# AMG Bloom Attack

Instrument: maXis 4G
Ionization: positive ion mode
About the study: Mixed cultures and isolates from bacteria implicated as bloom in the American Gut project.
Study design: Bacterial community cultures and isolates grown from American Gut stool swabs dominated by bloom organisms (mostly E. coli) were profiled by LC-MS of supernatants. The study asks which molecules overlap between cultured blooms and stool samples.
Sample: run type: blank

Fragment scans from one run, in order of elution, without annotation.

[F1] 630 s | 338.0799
TALL (over 50%):
315.0630
MEDIUM (15 to 50%):
125.0719, 271.0765, 287.0697
SHORT (up to 15%):
91.0504, 93.0472, 117.9557, 137.0698, 140.0020, 151.1264, 152.0579, 167.0170, 181.0070, 202.8371, 240.9973, 243.0465, 267.0458, 267.8528, 275.8768, 282.8764, 285.0473, 285.1099, 293.8764, 297.0585, 314.0697, 316.0634, 317.0936, 318.1061

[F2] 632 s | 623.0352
TALL (over 50%):
243.9428, 245.9341, 247.9304, 287.9474
MEDIUM (15 to 50%):
212.9191, 232.9230, 241.9428, 244.9267, 246.9211, 263.9507, 265.9431, 267.9449, 285.9554, 288.9315, 289.9432, 290.9285, 331.9541, 349.9638, 351.9584, 373.9601, 393.9670, 413.9816, 415.9657, 455.9831, 475.9965, 477.9901, 539.9980, 558.0151

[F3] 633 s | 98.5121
TALL (over 50%):
87.0032, 96.0093
SHORT (up to 15%):
77.9971, 87.1232, 88.0041, 90.9442, 95.0085, 95.9859, 96.0788

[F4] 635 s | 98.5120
TALL (over 50%):
87.0047, 96.0096
MEDIUM (15 to 50%):
90.9468
SHORT (up to 15%):
77.0142, 86.0057

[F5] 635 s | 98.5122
TALL (over 50%):
96.0088
MEDIUM (15 to 50%):
87.0043
SHORT (up to 15%):
78.0044, 90.9451, 97.0121

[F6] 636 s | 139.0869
TALL (over 50%):
139.0879
MEDIUM (15 to 50%):
121.0731, 126.9699
SHORT (up to 15%):
95.0539, 99.0216, 99.9372, 101.9394, 102.9440, 108.0684, 109.0804, 110.0826, 111.9689, 115.0231, 116.9711, 120.0426, 132.9927

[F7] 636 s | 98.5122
TALL (over 50%):
87.0042, 96.0093
MEDIUM (15 to 50%):
95.0116
SHORT (up to 15%):
88.0056, 88.9507

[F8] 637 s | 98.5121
TALL (over 50%):
87.0040, 96.0089
MEDIUM (15 to 50%):
86.0065
SHORT (up to 15%):
84.0015, 88.0065, 95.0142, 95.9882, 96.1082, 97.0101

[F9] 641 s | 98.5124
TALL (over 50%):
87.0053, 96.0099
SHORT (up to 15%):
86.0063

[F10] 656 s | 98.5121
TALL (over 50%):
96.0088
MEDIUM (15 to 50%):
87.0048
SHORT (up to 15%):
88.9504, 89.9425

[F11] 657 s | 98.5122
TALL (over 50%):
87.0031
MEDIUM (15 to 50%):
96.0088
SHORT (up to 15%):
86.0054

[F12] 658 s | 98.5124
TALL (over 50%):
87.0039, 96.0102
SHORT (up to 15%):
96.9637, 97.0058

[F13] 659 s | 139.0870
TALL (over 50%):
139.0879
MEDIUM (15 to 50%):
121.0733
SHORT (up to 15%):
83.0142, 110.0856, 112.0064, 114.0324, 116.9670, 121.0232, 123.0710, 125.9648, 127.0253, 127.0391, 127.9589, 129.9759, 136.0327

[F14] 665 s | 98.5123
TALL (over 50%):
87.0039, 96.0098
SHORT (up to 15%):
77.9960, 83.0350, 86.0070, 88.0256, 90.9485

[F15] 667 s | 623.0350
TALL (over 50%):
245.9378, 623.0290
MEDIUM (15 to 50%):
125.9912, 212.9144, 225.9328, 229.9230, 243.9403, 246.9232, 254.9246, 269.9383, 287.9477, 289.9454, 309.9480, 331.9602, 393.9719, 413.9722, 455.9890, 475.9926, 477.9847, 540.0081, 558.0098
SHORT (up to 15%):
210.9230, 244.9263, 290.9300, 329.9580, 351.9656, 457.9892, 540.9997

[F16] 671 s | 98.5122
TALL (over 50%):
87.0035, 96.0100
SHORT (up to 15%):
86.0080, 90.9520, 97.0089

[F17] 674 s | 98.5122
TALL (over 50%):
87.0039, 96.0090
SHORT (up to 15%):
77.9999

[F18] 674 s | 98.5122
TALL (over 50%):
96.0098
MEDIUM (15 to 50%):
87.0052, 98.5131
SHORT (up to 15%):
75.5062, 86.5057

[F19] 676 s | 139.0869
TALL (over 50%):
139.0887
MEDIUM (15 to 50%):
121.0748
SHORT (up to 15%):
82.0577, 83.9273, 89.9387, 98.0595, 98.9787, 99.9501, 100.9412, 113.9627, 115.9568, 117.9555, 129.9800

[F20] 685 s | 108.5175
TALL (over 50%):
87.0043, 96.0099
SHORT (up to 15%):
77.9976, 82.9969, 86.0080, 88.0057, 91.9600, 94.0092, 95.0013, 95.0123, 96.0322, 104.0206, 105.0179

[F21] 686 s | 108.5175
TALL (over 50%):
87.0039, 96.0092
SHORT (up to 15%):
77.0019, 77.9988, 86.0054, 87.1237, 95.0125, 97.0131, 97.9891, 99.0127, 105.0162, 106.0141, 107.0021

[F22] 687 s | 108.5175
TALL (over 50%):
87.0036, 96.0101
MEDIUM (15 to 50%):
86.0058, 105.0155
SHORT (up to 15%):
85.0013, 87.0700, 90.8990, 90.9417, 91.9484, 95.0138, 99.9501

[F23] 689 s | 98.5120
TALL (over 50%):
87.0055, 96.0105
SHORT (up to 15%):
83.9990, 86.0017, 90.9476, 92.9488

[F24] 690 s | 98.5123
TALL (over 50%):
87.0044, 96.0087
MEDIUM (15 to 50%):
97.0096
SHORT (up to 15%):
78.0004, 86.0066, 88.0077, 88.9992, 90.9484

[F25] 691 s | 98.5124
TALL (over 50%):
87.0053, 96.0095, 97.0098
MEDIUM (15 to 50%):
90.9478
SHORT (up to 15%):
94.9929, 95.0109, 96.0761

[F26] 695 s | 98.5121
TALL (over 50%):
87.0035, 96.0088
MEDIUM (15 to 50%):
97.0091
SHORT (up to 15%):
87.5030, 96.5222, 98.5121

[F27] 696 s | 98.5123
TALL (over 50%):
96.0090
MEDIUM (15 to 50%):
87.0032
SHORT (up to 15%):
90.9480, 95.0109, 97.0094

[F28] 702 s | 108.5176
TALL (over 50%):
87.0047, 96.0098
MEDIUM (15 to 50%):
105.0143
SHORT (up to 15%):
95.0104, 95.9854, 97.0063, 100.0136, 104.9974

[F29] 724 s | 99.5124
TALL (over 50%):
97.0097
SHORT (up to 15%):
87.0026, 89.0010, 98.0098

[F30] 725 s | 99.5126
TALL (over 50%):
97.0096
MEDIUM (15 to 50%):
88.0039, 98.0060
SHORT (up to 15%):
86.9987, 92.9475, 96.0079, 97.0741

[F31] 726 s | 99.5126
TALL (over 50%):
97.0093
MEDIUM (15 to 50%):
88.0036, 98.0075
SHORT (up to 15%):
79.0040, 87.0038, 87.9894, 89.0030, 96.0089

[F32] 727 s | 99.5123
TALL (over 50%):
97.0090
MEDIUM (15 to 50%):
88.0050, 98.0075
SHORT (up to 15%):
78.9967, 89.0001, 92.9489, 96.0087, 97.1168

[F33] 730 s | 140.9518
TALL (over 50%):
140.9539
MEDIUM (15 to 50%):
116.9546
SHORT (up to 15%):
96.9661, 96.9889, 103.9590, 112.9664, 114.9823, 118.9656, 128.9536, 135.9220, 135.9562

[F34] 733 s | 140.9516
TALL (over 50%):
140.9504
MEDIUM (15 to 50%):
117.9608
SHORT (up to 15%):
98.9774, 103.9421, 113.9650, 118.9664, 119.9440, 122.0690, 123.9678, 125.0147, 126.9699, 128.9541, 131.9733

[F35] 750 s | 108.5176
TALL (over 50%):
87.0038, 96.0093
SHORT (up to 15%):
86.0086, 86.9720, 91.0384, 98.0118

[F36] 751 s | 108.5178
TALL (over 50%):
87.0040, 96.0093
MEDIUM (15 to 50%):
105.0138
SHORT (up to 15%):
78.0008, 93.0343, 95.0107, 98.0123, 99.9491, 106.0089

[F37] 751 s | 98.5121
TALL (over 50%):
87.0054, 96.0090
SHORT (up to 15%):
86.0059, 86.8858, 88.0047, 89.9635, 95.0121, 97.0086

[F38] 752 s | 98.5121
TALL (over 50%):
87.0042, 96.0095
SHORT (up to 15%):
78.0010, 80.9816, 86.0024, 88.0059, 90.9466, 95.0137, 96.0808, 96.1092

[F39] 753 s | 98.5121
TALL (over 50%):
87.0038, 96.0091
SHORT (up to 15%):
77.9982, 88.0049

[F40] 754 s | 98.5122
TALL (over 50%):
87.0047, 96.0088
SHORT (up to 15%):
77.9995, 86.0055, 95.0115, 95.9590, 97.0090

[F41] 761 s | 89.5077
TALL (over 50%):
87.0043
SHORT (up to 15%):
77.9980, 86.0055

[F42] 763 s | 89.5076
TALL (over 50%):
87.0041
SHORT (up to 15%):
86.0068

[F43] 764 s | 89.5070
TALL (over 50%):
87.0046
SHORT (up to 15%):
86.0056

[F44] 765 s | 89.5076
TALL (over 50%):
87.0041
SHORT (up to 15%):
77.9991, 86.0146

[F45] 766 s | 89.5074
TALL (over 50%):
87.0043
SHORT (up to 15%):
77.9983

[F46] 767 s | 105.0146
TALL (over 50%):
79.0541, 103.0568
MEDIUM (15 to 50%):
90.9323, 99.0221

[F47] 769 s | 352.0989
TALL (over 50%):
329.0790
MEDIUM (15 to 50%):
281.0538, 283.0764, 285.0919, 287.0339, 289.0517
SHORT (up to 15%):
84.0798, 88.9538, 124.0765, 133.9498, 160.0060, 185.9972, 190.9832, 202.0171, 211.0145, 213.1593, 215.0173, 228.9825, 231.9926, 237.9168, 238.8660, 257.8561, 291.0791, 305.0986, 327.1711, 328.0835, 331.1270, 352.0957

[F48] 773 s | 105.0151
TALL (over 50%):
79.0530, 86.0050, 102.0263, 103.0525
MEDIUM (15 to 50%):
98.9994

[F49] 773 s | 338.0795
TALL (over 50%):
315.0652
SHORT (up to 15%):
120.9137, 139.9759, 143.9902, 172.0058, 177.9689, 177.9888, 193.1019, 204.8667, 219.8834, 239.0464, 240.9824, 243.0066, 253.0319, 264.8213, 267.0401, 269.0572, 277.0091, 298.8484, 299.0178, 299.0729, 315.3741, 316.0657, 317.1169, 330.9121, 330.9303, 331.1113, 331.2158

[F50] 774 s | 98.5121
TALL (over 50%):
87.0044, 96.0090
SHORT (up to 15%):
77.9969, 81.9376, 86.0063, 87.0322, 88.9538, 90.9476

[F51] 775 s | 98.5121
TALL (over 50%):
87.0048, 96.0089
SHORT (up to 15%):
86.0109, 95.0034, 97.0102

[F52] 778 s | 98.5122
TALL (over 50%):
87.0040, 96.0106
SHORT (up to 15%):
87.0222, 90.9501

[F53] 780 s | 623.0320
TALL (over 50%):
212.9152, 245.9370, 246.9221, 247.9321, 540.0029, 623.0313
MEDIUM (15 to 50%):
182.9724, 185.9518, 210.9225, 232.9236, 243.9403, 267.9432, 269.9414, 285.9544, 287.9492, 288.9310, 289.9449, 290.9310, 331.9490, 351.9640, 393.9759, 411.9739, 413.9755, 415.9683, 455.9852, 475.9891, 477.9933, 558.0143
